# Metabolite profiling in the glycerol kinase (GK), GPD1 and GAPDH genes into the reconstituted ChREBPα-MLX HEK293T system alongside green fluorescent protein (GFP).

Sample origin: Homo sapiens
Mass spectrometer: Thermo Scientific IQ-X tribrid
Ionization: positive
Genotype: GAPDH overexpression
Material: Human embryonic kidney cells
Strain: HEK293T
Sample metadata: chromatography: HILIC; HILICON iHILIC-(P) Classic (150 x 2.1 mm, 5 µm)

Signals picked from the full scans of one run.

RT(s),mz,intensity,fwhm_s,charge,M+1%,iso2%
103,772.585,1.4e6,7,1,45,-
103,239.128,1.2e6,10,1,14,-
103,768.590,1.1e6,6,1,45,-
103,253.144,1.1e6,12,1,15,-
103,212.165,8.8e5,6,-,-,-
103,213.112,8.0e5,10,-,-,-
103,772.622,7.9e5,6,1,51,-
103,302.196,7.6e5,7,-,-,-
103,780.553,7.5e5,7,1,53,-
103,316.176,7.3e5,9,-,-,-
103,766.575,7.1e5,7,1,49,-
104,732.554,3.6e7,6,1,45,13
104,704.523,7.6e6,7,1,41,-
104,706.538,6.7e6,7,1,42,9
104,730.539,5.2e6,6,1,42,-
104,718.575,4.5e6,6,1,45,11
104,274.165,3.7e6,6,-,-,-
104,746.570,2.9e6,7,1,46,12
104,272.149,2.0e6,6,-,-,-
104,718.539,1.4e6,7,1,43,-
104,716.559,1.4e6,7,1,43,-
104,211.133,1.4e6,10,1,13,-
104,756.554,1.4e6,7,1,40,-
104,309.227,1.2e6,6,-,-,-
104,246.170,9.9e5,6,-,-,-
104,229.144,8.8e5,9,-,-,-
104,744.554,8.0e5,7,1,43,-
104,165.091,7.9e5,7,-,-,-
104,81.394,7.8e5,6,-,-,-
104,754.537,7.2e5,6,1,43,-
104,251.128,7.1e5,10,-,-,-
106,678.507,4.4e6,6,1,36,-
106,208.064,4.1e6,7,1,8,4
106,123.080,1.8e6,18,-,-,-
106,269.139,1.8e6,9,1,12,-
106,260.149,1.7e6,6,-,-,-
106,288.181,1.3e6,7,-,-,-
106,255.123,1.2e6,9,1,13,-
106,153.091,9.0e5,13,1,9,-
106,286.165,8.9e5,7,-,-,-
106,271.154,8.2e5,9,-,-,-
106,332.207,7.9e5,10,1,18,-
106,776.580,7.6e5,6,-,-,-
107,97.065,2.4e6,13,1,7,-
107,251.185,2.3e6,6,-,-,-
107,209.117,1.3e6,7,1,13,-
107,318.192,1.3e6,9,1,18,-
107,283.154,1.1e6,12,1,17,-
107,223.133,1.1e6,12,1,14,-
107,197.117,9.4e5,13,-,-,-
107,251.139,9.4e5,6,1,17,-
107,139.075,8.0e5,16,-,-,-
107,179.107,7.7e5,16,1,12,-
107,137.096,7.7e5,15,-,-,-
107,257.139,7.6e5,12,-,-,-
107,234.134,7.2e5,6,-,-,-
109,290.160,7.5e6,6,1,13,-
109,169.086,3.0e6,7,1,9,-
109,227.128,1.9e6,12,1,14,-
109,262.165,9.5e5,7,-,-,-
109,245.139,8.0e5,10,-,-,-
110,183.102,3.4e6,7,1,10,-
110,304.176,2.2e6,7,1,14,-
110,115.075,2.1e6,13,1,6,-
110,241.144,1.9e6,9,1,12,26
110,355.064,1.7e6,6,1,23,-
110,155.107,1.3e6,12,1,9,-
110,276.181,1.2e6,7,-,-,-
110,348.202,9.5e5,6,-,-,-
110,95.086,7.9e5,13,-,-,-
110,198.149,7.1e5,6,-,-,-
110,287.149,7.1e5,7,-,-,-
112,703.575,2.1e6,6,1,44,-
112,701.560,1.7e6,6,1,41,-
112,185.081,1.4e6,7,-,-,-
112,209.139,1.0e6,4,-,-,-
112,608.386,7.9e5,6,-,-,-
112,267.134,7.6e5,6,-,-,-
113,193.144,2.3e6,6,-,-,-
113,438.299,1.5e6,7,1,21,-
113,260.167,1.3e6,9,-,-,-
113,520.334,8.4e5,6,-,-,-
113,482.325,8.4e5,7,1,28,-
113,564.360,8.2e5,6,-,-,-
113,502.293,8.1e5,6,1,25,-
115,480.309,2.6e6,7,1,25,-
115,432.281,1.3e6,6,-,-,-
115,476.307,1.0e6,6,-,-,-
115,212.057,7.7e5,7,-,-,-
116,388.255,2.7e6,6,1,16,-
116,454.294,1.3e6,7,1,24,-
116,219.113,9.5e5,4,-,-,-
118,344.229,5.8e6,6,1,14,-
118,327.202,1.0e6,6,-,-,-
118,292.176,1.0e6,9,-,-,-
119,300.202,1.1e7,7,1,12,-
119,283.175,6.8e6,6,1,12,-
121,196.097,2.8e6,6,-,-,-
121,152.071,1.6e6,7,-,-,-
121,434.340,8.0e5,6,1,29,-
